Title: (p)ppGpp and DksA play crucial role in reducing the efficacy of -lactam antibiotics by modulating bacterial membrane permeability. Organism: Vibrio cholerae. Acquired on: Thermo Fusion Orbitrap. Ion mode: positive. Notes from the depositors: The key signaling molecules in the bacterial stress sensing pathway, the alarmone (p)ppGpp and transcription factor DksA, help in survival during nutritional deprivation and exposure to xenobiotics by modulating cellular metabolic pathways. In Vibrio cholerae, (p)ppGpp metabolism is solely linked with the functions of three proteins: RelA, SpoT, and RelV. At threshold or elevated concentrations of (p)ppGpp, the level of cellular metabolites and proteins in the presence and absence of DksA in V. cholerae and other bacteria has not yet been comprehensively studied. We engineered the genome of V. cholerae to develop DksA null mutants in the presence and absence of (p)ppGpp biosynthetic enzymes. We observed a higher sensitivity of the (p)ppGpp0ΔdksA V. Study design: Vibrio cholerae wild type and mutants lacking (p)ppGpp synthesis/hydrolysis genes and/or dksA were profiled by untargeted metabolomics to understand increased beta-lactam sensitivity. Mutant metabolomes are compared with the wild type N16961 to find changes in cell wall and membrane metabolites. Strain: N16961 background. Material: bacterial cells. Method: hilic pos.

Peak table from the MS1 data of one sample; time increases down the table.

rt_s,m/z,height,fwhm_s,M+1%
656,169.1223,6.2e3,103,-
658,290.2690,9.1e3,319,-
658,221.1384,8.2e3,497,-
660,558.5853,6.4e3,119,-
660,324.7115,6.1e3,172,-
660,252.8627,5.6e3,146,-
663,386.6939,9.5e3,252,-
663,306.7400,5.5e3,76,-
665,372.3191,6.5e3,46,-
665,284.8053,6.0e3,203,-
670,199.1917,6.2e3,52,-
672,376.7879,8.0e3,163,-
672,129.1387,5.4e3,13,-
674,282.2792,7.7e3,371,-
674,213.2074,6.0e3,80,-
674,610.6332,5.6e3,87,-
674,408.7409,5.5e3,21,-
674,355.0115,5.3e3,34,-
676,98.0714,1.0e4,275,-
676,390.6600,5.7e3,105,-
678,127.0867,6.3e3,203,-
678,684.5651,5.9e3,48,-
679,248.1856,6.2e3,119,-
679,382.7049,6.0e3,131,-
679,421.3221,5.5e3,30,-
681,351.3299,5.4e3,130,-
685,250.8079,2.5e4,662,-
685,252.9189,5.3e3,30,-
688,324.7405,2.0e4,564,-
688,328.7356,7.8e3,465,-
688,414.6181,6.1e3,146,-
688,199.1329,5.3e3,20,-
690,276.2533,9.2e3,16,-
690,218.8600,5.2e3,11,-
692,526.6506,5.8e3,14,-
692,183.1016,5.5e3,34,-
694,195.1229,1.1e4,48,-
694,73.0649,7.1e3,89,-
694,115.0885,6.9e3,520,-
695,84.0445,5.5e3,50,-
